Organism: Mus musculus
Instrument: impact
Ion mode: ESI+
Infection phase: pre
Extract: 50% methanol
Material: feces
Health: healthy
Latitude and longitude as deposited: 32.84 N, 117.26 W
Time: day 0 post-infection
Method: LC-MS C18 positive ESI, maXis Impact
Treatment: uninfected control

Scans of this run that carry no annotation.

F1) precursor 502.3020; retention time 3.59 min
above 25% of base peak:
236.1317
5-25%:
137.0641, 235.1476, 237.1353, 250.1471, 253.1576, 306.2206, 307.2056, 324.2313, 485.2672
below 5%:
72.0866, 308.2093, 325.2343, 486.2712

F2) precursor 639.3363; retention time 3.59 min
above 25% of base peak:
116.0755, 120.0855, 263.1423, 265.1575, 293.1526, 295.1681, 313.1788, 323.1631, 440.2199
5-25%:
264.1457, 279.1368, 331.1891, 341.1728, 470.2309

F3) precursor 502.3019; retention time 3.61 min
above 25% of base peak:
236.1312
5-25%:
137.0636, 235.1468, 237.1342, 250.1472, 253.1573, 306.2200, 307.2048, 324.2303, 485.2649
below 5%:
72.0865, 179.0736, 308.2084, 486.2706

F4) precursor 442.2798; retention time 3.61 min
above 25% of base peak:
147.0480, 204.1052, 206.1209, 277.1939, 294.2204
5-25%:
107.0536, 148.0513, 203.1208, 205.1369, 207.1237, 220.1364, 276.2097, 425.2455, 440.2566

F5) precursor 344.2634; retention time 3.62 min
above 25% of base peak:
72.0865, 85.0343, 86.1016, 95.0905, 137.1005, 144.1061, 165.0946, 185.1681, 239.1310
5-25%:
109.1058, 240.1343, 245.1899, 267.1233, 285.1359

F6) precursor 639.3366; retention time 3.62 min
above 25% of base peak:
116.0750, 263.1421, 265.1572, 293.1517, 295.1674, 313.1785, 323.1631, 440.2196
5-25%:
120.0852, 264.1456, 279.1367, 331.1889, 341.1743, 470.2308

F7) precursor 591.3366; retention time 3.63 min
above 25% of base peak:
201.1256, 204.0903, 229.1572, 251.1418, 279.1367, 281.1521, 299.1624, 309.1467, 317.1740, 327.1569, 345.1694, 392.2207, 422.2307
5-25%:
86.1020

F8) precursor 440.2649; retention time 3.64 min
above 25% of base peak:
147.0481, 204.1054, 206.1210, 277.1937, 294.2198
5-25%:
72.0866, 107.0535, 119.0533, 148.0515, 203.1206, 205.1363, 207.1239, 220.1372, 425.2441

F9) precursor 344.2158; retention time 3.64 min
above 25% of base peak:
85.0333, 86.1016, 95.0906, 109.1056, 137.1006, 165.0949, 239.1307
5-25%:
119.0902, 144.1059, 147.0830, 155.1097, 185.1689, 240.1340, 285.1364

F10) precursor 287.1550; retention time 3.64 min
above 25% of base peak:
92.0540, 108.0494, 156.0149, 215.1287
5-25%:
84.0842, 120.0843, 130.0692, 137.0662, 158.0637, 214.1015, 216.1342, 243.1546, 285.1004, 285.1619

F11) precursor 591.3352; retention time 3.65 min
above 25% of base peak:
116.0750, 201.1263, 204.0891, 222.1005, 229.1569, 279.1378, 281.1517, 299.1622, 309.1448, 317.1734, 327.1583, 335.1850, 345.1674, 363.1758

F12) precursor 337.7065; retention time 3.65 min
above 25% of base peak:
86.1018, 120.0848, 132.0849, 143.0489, 159.0955, 187.0892, 245.1075, 274.1191
5-25%:
121.0890, 130.0702, 130.0913, 147.1165, 177.1044, 254.1146

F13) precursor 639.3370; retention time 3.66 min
above 25% of base peak:
116.0751, 218.1056, 263.1419, 265.1576, 279.1367, 293.1524, 295.1680, 313.1786, 323.1629, 331.1891, 341.1732, 470.2301
5-25%:
120.0852, 440.2202

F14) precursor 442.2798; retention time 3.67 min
above 25% of base peak:
147.0481, 204.1054, 206.1209, 294.2195
5-25%:
107.0539, 148.0510, 149.0643, 205.1374, 207.1238, 220.1372, 276.2097, 277.1938, 425.2444, 440.2557

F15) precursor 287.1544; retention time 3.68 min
above 25% of base peak:
215.1286
5-25%:
92.0548, 108.0493, 156.0137, 158.0650, 216.1321
below 5%:
84.0877, 91.0589, 130.0686, 136.0812, 157.0881, 160.0787, 175.0862, 285.1613

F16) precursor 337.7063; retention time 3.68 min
above 25% of base peak:
86.1013, 116.0751, 120.0849, 245.1099
5-25%:
70.0709, 121.0894, 132.0851, 143.1216, 147.1186, 172.0323, 208.0527, 228.1040, 254.1125, 274.1202

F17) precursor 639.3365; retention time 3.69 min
above 25% of base peak:
116.0750, 120.0851, 218.1056, 236.1159, 263.1421, 265.1573, 279.1367, 293.1525, 295.1681, 313.1785, 323.1628, 331.1887, 341.1734, 470.2303

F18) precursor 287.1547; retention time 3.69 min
above 25% of base peak:
215.1286
5-25%:
92.0549, 108.0494, 156.0142, 216.1304
below 5%:
110.0764, 130.0680, 133.0633, 157.0889, 158.0648, 160.0833, 175.1187, 243.1527, 285.1621

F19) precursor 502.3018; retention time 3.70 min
above 25% of base peak:
236.1311, 485.2656
5-25%:
72.0861, 86.1014, 110.0759, 120.0855, 137.0635, 177.0584, 229.1582, 237.1350, 250.1469, 307.2025, 324.2296, 486.2704

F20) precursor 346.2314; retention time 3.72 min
above 25% of base peak:
85.0331, 139.1160, 241.1465
5-25%:
95.0900, 97.1055, 111.1216, 121.1054, 140.1211, 144.1057, 157.1253, 242.1492
below 5%:
84.0857, 110.0749, 239.1320

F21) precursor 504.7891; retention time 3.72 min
above 25% of base peak:
137.0639, 236.1310, 237.1351, 485.2667, 502.2934
5-25%:
86.1015, 110.0751, 120.0857, 179.0744, 229.1567, 250.1461, 307.2066, 324.2294, 486.2712

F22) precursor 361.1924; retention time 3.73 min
above 25% of base peak:
289.1652
5-25%:
290.1693
below 5%:
105.0753, 110.0774, 116.0733, 120.0853, 123.0841, 130.0704, 132.0856, 136.0798, 137.0653, 149.0641, 175.1226, 209.0874

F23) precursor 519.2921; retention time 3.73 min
above 25% of base peak:
86.1015, 116.0751, 118.0906, 120.0849, 211.1471, 229.1576, 231.1734, 239.1422, 257.1530, 259.1691, 263.1420
5-25%:
173.1319, 206.1211, 212.1500

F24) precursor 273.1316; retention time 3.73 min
above 25% of base peak:
162.0586
5-25%:
84.0873, 105.0735, 107.0544, 108.0526, 110.0732, 113.0738, 119.0889, 134.0646, 144.0486, 159.0942, 201.0558, 202.1059, 234.9556

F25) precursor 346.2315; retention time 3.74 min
above 25% of base peak:
85.0333, 139.1163, 144.1054, 241.1461
5-25%:
86.1022, 95.0901, 97.1056, 110.0752, 111.1223, 120.0852, 145.1063, 239.1303, 242.1510, 344.2080

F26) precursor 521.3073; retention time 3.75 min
above 25% of base peak:
116.0751, 118.0907, 120.0853, 211.1472, 229.1573, 231.1741, 239.1414, 259.1691, 263.1418
5-25%:
86.1015, 100.0805, 232.1769, 257.1534, 264.1452

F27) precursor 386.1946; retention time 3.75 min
above 25% of base peak:
110.0750, 116.0745, 120.0844, 182.0529, 194.0533, 290.1466, 368.1781
5-25%:
86.1004, 121.1057, 137.1372, 161.0653, 276.1288, 372.1903, 384.2535

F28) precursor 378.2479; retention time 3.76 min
above 25% of base peak:
86.1009, 110.0760, 120.0853, 185.1680, 187.1496
5-25%:
130.0688, 137.0662, 147.1204, 172.1195, 176.1096, 217.1391, 263.1412, 303.1475, 376.1685

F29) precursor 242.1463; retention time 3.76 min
above 25% of base peak:
83.0543, 139.1162
5-25%:
69.0401, 79.0594, 91.0607, 110.0751, 119.0916, 121.0686, 140.1194, 159.1169, 167.1109
below 5%:
107.0893, 121.1068, 140.0763

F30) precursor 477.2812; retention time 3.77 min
above 25% of base peak:
116.0750, 120.0850, 187.1476, 215.1425, 263.1426
5-25%:
86.1014, 188.1505, 354.2286
below 5%:
101.0759, 121.0890, 142.1268, 175.1175, 216.1450, 264.1452

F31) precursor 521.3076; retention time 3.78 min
above 25% of base peak:
116.0748, 118.0908, 120.0851, 211.1472, 229.1588, 231.1733, 239.1421, 259.1677, 263.1422
5-25%:
86.1011, 232.1748, 257.1536, 264.1456, 406.2360

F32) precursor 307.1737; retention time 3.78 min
above 25% of base peak:
136.0795, 138.0954, 164.0741
5-25%:
109.0692, 110.0761, 124.0792, 126.0944, 152.0753, 162.0574, 165.0755, 166.0911, 182.0835, 228.0498, 229.0576

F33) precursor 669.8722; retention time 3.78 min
above 25% of base peak:
136.0780, 171.1535, 186.1273, 199.1486, 214.1215, 261.1586, 297.1593, 313.1895
5-25%:
86.1013, 120.0853, 129.1072, 314.1890, 315.1724, 550.2715

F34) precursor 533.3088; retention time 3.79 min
above 25% of base peak:
116.0748, 120.0851, 132.0696, 225.1633, 245.1530, 253.1578, 263.1420, 273.1473
5-25%:
86.1014, 130.0900, 157.1124, 243.1728, 264.1450, 531.2439

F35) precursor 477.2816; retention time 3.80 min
above 25% of base peak:
116.0747, 120.0850, 187.1474, 263.1412
5-25%:
86.1016, 188.1509, 215.1422, 264.1449
below 5%:
101.0755, 117.0780, 121.0878, 142.1267, 143.1220, 216.1443

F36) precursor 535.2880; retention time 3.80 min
above 25% of base peak:
116.0749, 120.0850, 132.0695, 225.1631, 245.1524, 263.1416, 273.1469, 533.2606
5-25%:
86.1011, 130.0900, 243.1723, 246.1553, 253.1575, 264.1443

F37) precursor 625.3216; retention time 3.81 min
above 25% of base peak:
116.0745, 120.0849, 222.0998, 251.1410, 263.1420, 279.1369, 281.1522, 299.1618, 309.1469, 317.1729, 327.1567, 335.1824, 363.1796, 622.0286

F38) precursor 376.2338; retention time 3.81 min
above 25% of base peak:
86.1011, 120.0848, 263.1429
5-25%:
72.0871, 110.0751, 136.0792, 159.0937, 166.0897, 172.1194, 185.1666, 217.1399, 229.1583, 279.1727, 303.1433

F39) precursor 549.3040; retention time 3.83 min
above 25% of base peak:
116.0750, 120.0851, 146.0852, 259.1684, 263.1423, 287.1633
5-25%:
86.1017, 100.0804, 147.0887, 239.1776, 260.1711, 264.1459, 267.1735, 288.1666

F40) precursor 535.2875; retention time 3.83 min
above 25% of base peak:
116.0749, 120.0850, 132.0696, 225.1627, 245.1525, 253.1579, 263.1413, 273.1476
5-25%:
86.1014, 130.0903, 243.1733, 246.1559, 264.1447, 533.2615

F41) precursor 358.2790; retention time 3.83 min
above 25% of base peak:
86.1015, 199.1842
5-25%:
85.0339, 96.0480, 105.0741, 109.1048, 120.0853, 130.0897, 137.0633, 147.1206, 151.1153, 204.0685, 245.1900, 253.1460

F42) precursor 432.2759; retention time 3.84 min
above 25% of base peak:
86.1014, 136.0794, 147.1164, 187.1120, 279.1015
5-25%:
120.0837, 130.0914, 159.0937, 215.1066, 216.1252, 249.1625, 251.1051, 260.2008, 378.1648

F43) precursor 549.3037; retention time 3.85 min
above 25% of base peak:
116.0751, 146.0853, 259.1688, 263.1423, 287.1634
5-25%:
86.1012, 100.0806, 120.0853, 147.0886, 239.1789, 260.1718, 264.1456, 267.1732
below 5%:
288.1657

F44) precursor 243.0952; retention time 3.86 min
above 25% of base peak:
172.0909, 198.0701, 216.0804, 243.0913
5-25%:
118.0698, 130.0694, 145.0801, 170.0754, 173.0934, 199.0738, 200.0862
below 5%:
157.0682, 190.1012, 217.0839

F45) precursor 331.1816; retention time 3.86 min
above 25% of base peak:
259.1548
5-25%:
260.1570, 269.1939, 287.2051
below 5%:
131.0901, 137.0997, 145.1063, 155.0901, 157.1049, 183.1208, 211.1528, 241.1975, 251.1808, 259.2092

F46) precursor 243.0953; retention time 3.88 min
above 25% of base peak:
170.0752, 172.0908, 198.0698, 216.0805
5-25%:
103.0589, 130.0691, 145.0804, 173.0933, 199.0728, 200.0851, 217.0832
below 5%:
118.0695, 157.0697, 190.1013

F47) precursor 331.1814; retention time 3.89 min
above 25% of base peak:
259.1551
5-25%:
241.1986, 251.1826, 259.2097, 260.1577, 269.1949, 287.2031
below 5%:
105.0738, 145.1060, 147.1212, 159.1175, 171.1201, 209.1369, 211.1514

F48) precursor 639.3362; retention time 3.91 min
above 25% of base peak:
116.0749, 120.0849, 236.1158, 263.1412, 313.1795, 329.1727, 357.1666
5-25%:
218.1059, 279.1371, 293.1518, 295.1690, 323.1630, 331.1873, 349.1978

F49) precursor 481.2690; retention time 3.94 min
above 25% of base peak:
85.0340, 120.0852, 126.0260, 148.0790, 231.1620, 356.2452, 357.2479
5-25%:
137.0641, 144.1047, 156.0815, 167.1480, 225.1630, 269.1798, 302.1451

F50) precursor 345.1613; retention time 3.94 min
above 25% of base peak:
273.1331
5-25%:
120.0840, 121.1052, 131.0899, 159.0978, 166.0901, 263.0887, 274.1378, 281.0945, 283.0935, 287.1479, 299.1075, 309.0878, 327.0998

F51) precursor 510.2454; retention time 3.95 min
above 25% of base peak:
120.0853, 188.0382, 215.1311, 260.0628, 273.1684, 331.2111, 357.2251, 376.1401, 434.1841
5-25%:
143.0847, 184.0756, 206.1189, 318.1024, 358.2286

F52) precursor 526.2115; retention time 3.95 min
above 25% of base peak:
86.1020, 110.0757, 120.0854, 136.0803, 137.0636, 159.0950, 162.0603, 173.1329, 206.1222, 218.1050, 285.1391, 322.1722, 400.2712, 523.2781

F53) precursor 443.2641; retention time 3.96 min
above 25% of base peak:
206.1210, 295.2039
5-25%:
107.0537, 130.1271, 207.1239, 277.1945, 278.1786, 296.2083, 443.2581
below 5%:
86.1007, 110.0759, 136.0809, 149.0633, 279.1810

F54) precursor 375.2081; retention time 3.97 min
above 25% of base peak:
303.1802
5-25%:
304.1847
below 5%:
81.0762, 93.0735, 110.0750, 120.0859, 131.0893, 137.0631, 137.1021, 145.1054, 147.1182, 170.0627, 245.1372, 305.1867

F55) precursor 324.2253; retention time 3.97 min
above 25% of base peak:
86.1013, 105.0748, 131.0896, 133.1048, 147.1212, 149.0988
5-25%:
91.0586, 109.0699, 119.0898, 134.1073, 151.0795, 151.1144, 175.1150, 193.1272

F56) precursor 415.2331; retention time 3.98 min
above 25% of base peak:
137.0633, 220.1370, 237.1636, 250.1469, 267.1732, 413.2538
5-25%:
72.0866, 86.1022, 107.0544, 120.0845, 143.1224, 159.0941, 179.0753, 221.1404

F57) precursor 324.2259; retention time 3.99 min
above 25% of base peak:
86.1018, 91.0588, 105.0744, 119.0896, 131.0895, 133.1052, 147.1203, 149.1006, 193.1258
5-25%:
109.0682, 132.1042, 151.0802, 151.1169, 175.1149

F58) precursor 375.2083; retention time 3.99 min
above 25% of base peak:
303.1806
5-25%:
304.1843
below 5%:
84.0862, 93.0754, 119.0908, 120.0848, 121.1058, 144.0846, 147.1205, 210.1308, 273.1603, 305.1844, 317.1970, 322.2773

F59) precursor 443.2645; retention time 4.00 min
above 25% of base peak:
206.1211, 295.2049
5-25%:
107.0537, 130.1268, 137.0643, 207.1241, 250.1476, 267.1731, 277.1938, 278.1781, 296.2057
below 5%:
86.1012, 149.0648, 279.1822

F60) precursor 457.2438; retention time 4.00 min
above 25% of base peak:
126.0956, 206.1209, 229.1580, 309.1840
5-25%:
86.1011, 107.0542, 143.1228, 144.1058, 199.1829, 207.1241, 251.1431, 291.1729, 292.1582, 310.1874

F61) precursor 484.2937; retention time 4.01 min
above 25% of base peak:
206.1209, 318.2200, 336.2307
5-25%:
107.0535, 171.1536, 207.1241, 277.1936, 319.2101, 337.2339, 484.3010
below 5%:
114.0959, 156.0805, 278.1972, 438.2978

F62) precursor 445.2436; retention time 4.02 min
above 25% of base peak:
137.0638, 250.1468, 267.1734
5-25%:
72.0866, 138.0673, 179.0738, 206.1212, 251.1501, 268.1763
below 5%:
107.0539, 130.1272, 249.1627, 278.1759, 295.2047

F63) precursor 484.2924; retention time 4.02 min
above 25% of base peak:
206.1211, 318.2203, 336.2309
5-25%:
107.0541, 156.0814, 171.1535, 207.1241, 277.1947, 319.2121, 337.2340, 482.2863
below 5%:
110.0759, 114.0953, 438.2990

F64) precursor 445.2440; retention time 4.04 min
above 25% of base peak:
137.0639, 250.1469, 267.1735
5-25%:
72.0867, 138.0670, 179.0737, 251.1503, 268.1764
below 5%:
89.1124, 151.0796, 180.0781, 206.1200, 249.1619, 252.1520

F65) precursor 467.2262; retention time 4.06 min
above 25% of base peak:
110.0756, 156.0807
5-25%:
120.0864, 157.0846, 403.1796, 452.1929, 465.2341
below 5%:
86.1013, 244.0968, 304.2041, 350.2141, 450.2978, 453.2040, 464.2275

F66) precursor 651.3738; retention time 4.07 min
above 25% of base peak:
229.1576, 264.1257, 282.1360, 311.1776, 339.1726, 341.1879, 359.1984, 369.1829, 377.2089, 387.1932, 405.2040, 452.2557, 482.2664, 500.2769

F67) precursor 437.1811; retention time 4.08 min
above 25% of base peak:
378.0993, 420.1453
5-25%:
206.1206, 346.0731, 348.0890, 349.0729, 366.1014, 379.1024, 421.1482
below 5%:
181.0516, 275.1764, 323.0927, 350.0754, 351.0877

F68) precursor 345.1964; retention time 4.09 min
above 25% of base peak:
273.1696
5-25%:
274.1729
below 5%:
120.0845, 147.1203, 156.1062, 159.1228, 161.1346, 172.0307, 208.0533, 215.1293, 228.0504, 299.1063, 311.2026, 315.1911

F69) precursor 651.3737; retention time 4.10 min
above 25% of base peak:
229.1579, 264.1258, 282.1360, 311.1781, 339.1725, 341.1880, 359.1986, 369.1830, 377.2092, 387.1935, 405.2041, 452.2563, 482.2664, 500.2768

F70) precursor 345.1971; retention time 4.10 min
above 25% of base peak:
273.1698
5-25%:
274.1730
below 5%:
156.1055, 159.1220, 172.0330, 215.1273, 275.1735

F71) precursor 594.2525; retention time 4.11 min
above 25% of base peak:
335.2394, 460.2519, 478.2633, 479.2665
5-25%:
126.0261, 208.0669, 227.1459, 253.1617, 317.2287, 336.2426, 352.1586, 353.2498, 461.2558, 480.2683

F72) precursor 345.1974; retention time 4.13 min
above 25% of base peak:
273.1702
5-25%:
274.1730
below 5%:
215.1285, 275.1752

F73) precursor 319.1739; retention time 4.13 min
above 25% of base peak:
148.0797, 166.0905, 194.0847
5-25%:
106.0698, 124.0801, 134.0642, 135.0716, 149.0842, 167.0928, 176.0744, 195.0880, 259.1479
below 5%:
132.0858, 136.0783

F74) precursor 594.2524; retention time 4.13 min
above 25% of base peak:
335.2399, 337.2548, 460.2528, 462.2691, 478.2643
5-25%:
126.0262, 208.0676, 227.1471, 319.2451, 336.2430, 461.2578, 463.2731, 479.2687, 480.2773

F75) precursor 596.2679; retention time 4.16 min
above 25% of base peak:
337.2551, 462.2692, 463.2726
5-25%:
126.0263, 199.1515, 208.0672, 209.1354, 213.1667, 227.1464, 319.2446, 338.2587, 464.2697, 480.2798
below 5%:
478.2634

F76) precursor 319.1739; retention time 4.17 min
above 25% of base peak:
148.0799, 166.0896, 194.0844
5-25%:
106.0691, 124.0807, 131.0746, 132.0851, 133.1048, 134.0644, 135.0718, 145.1041, 149.0869, 167.0960, 176.0743

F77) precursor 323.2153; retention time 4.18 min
above 25% of base peak:
103.0811, 131.0742
5-25%:
59.0547, 85.0699, 86.1016, 91.0595, 105.0751, 117.0970, 119.0882, 133.1045, 145.1036, 147.1205, 159.1200, 164.0742

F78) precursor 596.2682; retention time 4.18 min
above 25% of base peak:
337.2548, 462.2690, 463.2725
5-25%:
126.0263, 199.1511, 208.0672, 209.1355, 213.1674, 227.1462, 227.1820, 319.2447, 338.2580, 464.2711, 480.2795

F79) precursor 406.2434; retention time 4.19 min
above 25% of base peak:
86.1023, 100.0797, 112.1168, 169.1365, 213.1638
5-25%:
109.1063, 120.0852, 127.0891, 145.1044, 162.1177, 166.0924, 214.1656, 313.1128, 355.1175

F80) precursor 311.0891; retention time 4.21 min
above 25% of base peak:
108.0487, 156.0152, 156.0806
5-25%:
92.0544, 154.0650, 155.0721, 157.0827, 173.0617, 218.0267, 245.1064
below 5%:
110.0642, 127.0545, 141.0580, 230.0823

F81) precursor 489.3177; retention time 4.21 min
above 25% of base peak:
86.1016, 120.0851, 233.1680, 261.1619
5-25%:
116.0747, 168.0697, 182.0850, 229.1580, 234.1700, 262.1660, 345.1454, 349.1415
below 5%:
121.0888, 138.0945

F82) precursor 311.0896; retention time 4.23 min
above 25% of base peak:
92.0546, 108.0487, 156.0151, 156.0807
5-25%:
154.0651, 155.0723, 157.0840, 173.0623, 218.0259, 245.1067
below 5%:
110.0648, 127.0553, 141.0567, 230.0827

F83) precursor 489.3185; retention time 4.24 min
above 25% of base peak:
86.1012, 120.0852, 233.1675, 261.1624
5-25%:
116.0753, 138.0962, 168.0702, 182.0854, 229.1568, 234.1717, 262.1650, 263.1410, 345.1469, 349.1417

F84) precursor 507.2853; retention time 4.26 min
above 25% of base peak:
126.0260, 221.1572, 382.2606
5-25%:
85.0335, 119.0901, 137.1004, 144.1059, 175.1522, 185.1358, 203.1472, 222.1595, 381.2790, 383.2639, 435.2572

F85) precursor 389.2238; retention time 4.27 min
above 25% of base peak:
317.1958
5-25%:
318.1995
below 5%:
107.0894, 109.1051, 121.1051, 133.1066, 145.1049, 259.1523, 271.0959, 313.1127, 319.1977, 344.1146, 353.2492, 355.1220

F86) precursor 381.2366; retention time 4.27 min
above 25% of base peak:
147.1203, 175.1153, 193.1263, 301.1568, 345.2085, 363.2190
5-25%:
105.0736, 119.0926, 147.0491, 148.1229, 151.0789, 176.1189, 273.1615, 302.1610

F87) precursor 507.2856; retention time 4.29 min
above 25% of base peak:
126.0259, 221.1571, 382.2614, 383.2647, 435.2584
5-25%:
85.0330, 119.0904, 137.0993, 144.1064, 175.1524, 185.1348, 203.1469, 346.1719, 381.2784

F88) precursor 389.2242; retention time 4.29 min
above 25% of base peak:
317.1965
5-25%:
318.2000
below 5%:
105.0729, 107.0890, 121.0953, 123.0863, 123.1194, 131.0913, 133.1048, 137.0629, 145.1050, 313.1112, 331.2109, 344.1147

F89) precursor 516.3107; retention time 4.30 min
above 25% of base peak:
126.0264, 319.2448, 337.2548, 462.2676
5-25%:
159.1201, 161.1358, 175.1494, 199.1526, 208.0689, 213.1660, 338.2607, 355.2663, 463.2733, 480.2784

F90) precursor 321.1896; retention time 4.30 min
above 25% of base peak:
136.0789, 148.0789, 150.0953, 166.0898, 194.0841
5-25%:
106.0702, 108.0858, 134.0643, 135.0718, 149.0865, 151.0786, 168.1065, 176.0723, 178.0885

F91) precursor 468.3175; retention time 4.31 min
above 25% of base peak:
110.0758, 156.0809, 180.1055
5-25%:
124.0798, 157.0846, 303.1747, 344.1754, 345.1798, 422.3037, 466.2906
below 5%:
111.0790, 112.0932, 181.1083, 420.2895
